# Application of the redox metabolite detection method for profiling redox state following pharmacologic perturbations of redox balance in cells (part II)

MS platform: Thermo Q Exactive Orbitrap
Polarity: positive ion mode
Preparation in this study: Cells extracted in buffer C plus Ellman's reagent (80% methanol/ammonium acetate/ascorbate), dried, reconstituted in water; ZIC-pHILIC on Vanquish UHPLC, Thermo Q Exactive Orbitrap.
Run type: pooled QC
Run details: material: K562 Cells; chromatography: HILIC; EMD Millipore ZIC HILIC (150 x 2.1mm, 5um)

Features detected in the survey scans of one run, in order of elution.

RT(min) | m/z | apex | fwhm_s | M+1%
13.74 | 659.592 | 1.1e5 | 11 | -
13.74 | 463.146 | 5.3e4 | 11 | -
13.74 | 206.055 | 4.9e4 | 15 | -
13.77 | 621.693 | 1.1e5 | 9 | -
13.77 | 233.124 | 7.9e4 | 11 | -
13.77 | 139.018 | 5.1e4 | 9 | -
13.77 | 133.097 | 5.0e4 | 9 | -
13.81 | 164.067 | 6.0e4 | 15 | -
13.81 | 172.169 | 5.1e4 | 9 | -
13.81 | 219.195 | 4.7e4 | 17 | -
13.85 | 152.047 | 7.0e5 | 515 | -
13.85 | 164.930 | 1.5e5 | 17 | -
13.85 | 203.006 | 1.4e5 | 20 | -
13.85 | 612.838 | 1.2e5 | 9 | -
13.85 | 262.906 | 6.5e4 | 11 | -
13.85 | 464.372 | 6.1e4 | 9 | -
13.85 | 448.362 | 5.9e4 | 9 | -
13.85 | 150.112 | 5.9e4 | 28 | -
13.85 | 201.972 | 5.8e4 | 9 | -
13.85 | 384.966 | 5.5e4 | 11 | -
13.85 | 146.159 | 5.5e4 | 13 | -
13.85 | 217.950 | 4.9e4 | 9 | -
13.88 | 128.953 | 2.3e5 | 17 | -
13.88 | 779.334 | 1.4e5 | 7 | -
13.88 | 143.039 | 7.1e4 | 68 | -
13.88 | 86.060 | 5.0e4 | 20 | -
13.88 | 227.175 | 4.9e4 | 15 | -
13.88 | 131.162 | 4.9e4 | 13 | -
13.92 | 282.221 | 7.0e4 | 24 | -
13.92 | 529.971 | 6.7e4 | 9 | -
13.92 | 198.097 | 5.3e4 | 20 | -
13.92 | 166.086 | 5.2e4 | 13 | -
13.96 | 317.059 | 2.5e5 | 11 | -
13.96 | 70.065 | 2.1e5 | 9 | -
13.96 | 715.058 | 1.8e5 | 31 | -
13.96 | 199.169 | 1.4e5 | 534 | -
13.96 | 136.021 | 1.2e5 | 252 | -
13.96 | 127.061 | 1.1e5 | 65 | -
13.96 | 252.997 | 9.0e4 | 142 | -
13.96 | 317.047 | 8.3e4 | 9 | -
13.96 | 291.639 | 7.0e4 | 26 | -
13.96 | 251.185 | 5.4e4 | 17 | -
13.99 | 277.198 | 5.8e5 | 534 | -
13.99 | 295.077 | 1.7e5 | 13 | -
13.99 | 237.080 | 1.5e5 | 13 | -
13.99 | 130.142 | 1.1e5 | 41 | -
13.99 | 120.055 | 7.7e4 | 22 | -
13.99 | 414.005 | 6.4e4 | 24 | -
13.99 | 226.158 | 5.4e4 | 9 | -
14.03 | 70.065 | 5.3e5 | 6 | -
14.03 | 254.092 | 2.8e5 | 37 | -
14.03 | 469.189 | 1.8e5 | 30 | -
14.03 | 491.171 | 1.7e5 | 11 | -
14.03 | 295.064 | 7.9e4 | 13 | -
14.03 | 400.243 | 6.2e4 | 55 | -
14.07 | 175.108 | 8.3e5 | 11 | -
14.07 | 72.081 | 1.8e5 | 26 | -
14.07 | 388.201 | 1.7e5 | 30 | -
14.07 | 235.097 | 1.6e5 | 35 | -
14.07 | 213.065 | 1.5e5 | 28 | -
14.07 | 213.074 | 1.4e5 | 11 | -
14.07 | 409.158 | 1.1e5 | 13 | -
14.07 | 231.076 | 9.9e4 | 9 | -
14.10 | 234.185 | 1.3e5 | 194 | -
14.14 | 175.131 | 6.7e5 | 19 | -
14.14 | 175.105 | 5.6e5 | 17 | -
14.14 | 372.216 | 5.1e5 | 26 | -
14.14 | 567.306 | 3.3e5 | 24 | 23
14.14 | 710.363 | 2.8e5 | 15 | -
14.14 | 643.300 | 2.3e5 | 26 | -
14.14 | 827.918 | 2.1e5 | 11 | -
14.14 | 87.079 | 1.3e5 | 13 | -
14.14 | 74.023 | 1.2e5 | 13 | -
14.17 | 545.326 | 9.2e5 | 19 | 21
14.17 | 697.452 | 9.1e5 | 13 | 27
14.17 | 719.435 | 7.4e5 | 17 | 30
14.17 | 175.058 | 6.0e5 | 13 | -
14.17 | 175.136 | 2.6e5 | 17 | -
14.17 | 871.561 | 2.1e5 | 13 | -
14.17 | 75.100 | 1.8e5 | 54 | -
14.17 | 735.400 | 1.6e5 | 17 | -
14.17 | 795.427 | 1.4e5 | 13 | -
14.17 | 175.143 | 1.4e5 | 17 | -
14.17 | 610.182 | 1.3e5 | 17 | -
14.17 | 358.184 | 1.1e5 | 28 | -
14.17 | 84.044 | 8.4e4 | 105 | -
14.17 | 583.269 | 8.3e4 | 15 | -
14.21 | 219.108 | 7.8e5 | 22 | -
14.21 | 621.317 | 6.1e5 | 28 | -
14.21 | 157.108 | 5.8e5 | 22 | -
14.21 | 561.288 | 3.0e5 | 17 | -
14.21 | 114.102 | 2.3e5 | 22 | -
14.21 | 621.567 | 2.2e5 | 6 | -
14.21 | 359.238 | 2.1e5 | 13 | -
14.21 | 817.408 | 2.0e5 | 15 | -
14.21 | 893.543 | 2.0e5 | 15 | -
14.21 | 112.087 | 1.8e5 | 17 | -
14.21 | 175.437 | 1.6e5 | 19 | -
14.21 | 174.804 | 1.6e5 | 19 | -
14.21 | 368.195 | 1.5e5 | 30 | -
14.21 | 219.174 | 1.4e5 | 306 | -
14.21 | 373.187 | 1.3e5 | 22 | -
14.21 | 131.101 | 1.2e5 | 15 | -
14.21 | 73.063 | 1.2e5 | 19 | -
14.21 | 195.101 | 1.1e5 | 151 | -
14.21 | 184.124 | 8.0e4 | 11 | -
14.21 | 547.300 | 6.9e4 | 11 | -
14.25 | 175.179 | 5.2e5 | 15 | -
14.25 | 175.056 | 4.8e5 | 6 | -
14.25 | 292.197 | 3.5e5 | 17 | -
14.25 | 175.139 | 2.8e5 | 9 | -
14.25 | 741.414 | 2.2e5 | 19 | -
14.25 | 828.086 | 2.1e5 | 24 | -
14.25 | 198.104 | 2.0e5 | 37 | -
14.25 | 715.058 | 1.8e5 | 9 | -
14.25 | 659.592 | 1.7e5 | 11 | -
14.25 | 226.180 | 1.4e5 | 239 | -
14.25 | 147.162 | 1.2e5 | 330 | -
14.25 | 537.165 | 1.1e5 | 79 | -
14.25 | 172.152 | 1.1e5 | 79 | -
14.25 | 100.112 | 8.0e4 | 9 | -
14.25 | 120.102 | 4.8e4 | 9 | -
14.28 | 387.176 | 2.4e5 | 26 | -
14.28 | 710.505 | 1.9e5 | 13 | -
14.28 | 709.647 | 1.8e5 | 6 | -
14.28 | 234.185 | 1.7e5 | 236 | -
14.28 | 665.278 | 1.3e5 | 24 | -
14.28 | 131.129 | 8.6e4 | 28 | -
14.28 | 287.221 | 6.9e4 | 9 | -
14.32 | 393.193 | 5.0e5 | 30 | -
14.32 | 82.014 | 1.6e5 | 315 | -
14.32 | 409.158 | 1.3e5 | 13 | -
14.32 | 87.079 | 8.6e4 | 11 | -
14.35 | 238.114 | 4.9e5 | 37 | -
14.35 | 179.090 | 2.8e5 | 37 | -
14.35 | 325.143 | 9.5e4 | 269 | -
14.35 | 253.058 | 7.1e4 | 11 | -
14.35 | 127.061 | 6.7e4 | 85 | -
14.35 | 313.075 | 6.7e4 | 11 | -
14.35 | 169.133 | 6.5e4 | 271 | -
14.35 | 400.243 | 6.2e4 | 9 | -
14.35 | 185.076 | 5.6e4 | 48 | -
14.39 | 161.096 | 2.1e5 | 532 | -
14.39 | 295.077 | 2.0e5 | 24 | -
14.39 | 393.181 | 1.5e5 | 33 | -
14.39 | 469.175 | 8.4e4 | 15 | -
14.39 | 421.334 | 7.1e4 | 78 | -
14.43 | 219.082 | 8.3e5 | 24 | -
14.43 | 317.059 | 2.5e5 | 17 | -
14.43 | 175.179 | 2.1e5 | 13 | -
14.43 | 237.080 | 1.8e5 | 22 | -
14.43 | 415.175 | 1.4e5 | 11 | -
14.43 | 213.074 | 1.3e5 | 22 | -
14.43 | 339.040 | 1.0e5 | 15 | -
14.43 | 328.011 | 9.4e4 | 271 | -
14.43 | 241.064 | 9.2e4 | 17 | -
14.43 | 295.064 | 8.7e4 | 26 | -
14.43 | 538.162 | 6.9e4 | 17 | -
14.43 | 235.056 | 6.4e4 | 9 | -
14.43 | 147.076 | 6.0e4 | 133 | -
14.43 | 268.103 | 5.8e4 | 103 | -
14.43 | 86.060 | 5.6e4 | 101 | -
14.43 | 172.097 | 5.4e4 | 265 | -
14.46 | 317.046 | 1.2e5 | 20 | -
14.46 | 171.138 | 1.2e5 | 280 | -
14.46 | 508.002 | 9.1e4 | 88 | -
14.46 | 220.133 | 7.8e4 | 133 | -
14.46 | 172.133 | 6.7e4 | 204 | -
14.46 | 277.072 | 5.0e4 | 17 | -
14.46 | 120.065 | 4.8e4 | 11 | -
14.50 | 188.176 | 1.6e5 | 74 | -
14.50 | 215.223 | 1.6e5 | 137 | -
14.50 | 250.999 | 1.3e5 | 282 | -
14.50 | 240.142 | 1.1e5 | 278 | -
14.50 | 710.362 | 9.5e4 | 31 | -
14.50 | 330.008 | 8.1e4 | 278 | -
14.50 | 122.096 | 7.1e4 | 112 | -
14.50 | 148.060 | 6.4e4 | 193 | -
14.50 | 90.091 | 6.3e4 | 74 | -
14.50 | 131.162 | 5.3e4 | 9 | -
14.50 | 213.094 | 5.2e4 | 15 | -
14.50 | 98.984 | 5.2e4 | 134 | -
14.50 | 177.113 | 4.8e4 | 20 | -
14.50 | 193.133 | 4.8e4 | 9 | -
14.53 | 144.065 | 1.9e5 | 57 | -
14.53 | 252.163 | 1.8e5 | 11 | -
14.53 | 383.399 | 1.7e5 | 57 | -
14.53 | 228.195 | 1.3e5 | 177 | -
14.53 | 172.116 | 1.3e5 | 254 | -
14.53 | 208.169 | 9.2e4 | 265 | -
14.53 | 214.098 | 6.8e4 | 42 | -
14.53 | 125.090 | 6.5e4 | 68 | -
14.53 | 74.060 | 6.0e4 | 28 | -
14.53 | 238.180 | 5.7e4 | 182 | -
14.53 | 146.159 | 5.6e4 | 20 | -
14.53 | 149.060 | 5.0e4 | 48 | -
14.57 | 621.192 | 1.3e5 | 31 | -
14.57 | 714.475 | 8.9e4 | 17 | -
14.57 | 175.058 | 7.9e4 | 15 | -
14.57 | 325.046 | 5.4e4 | 13 | -
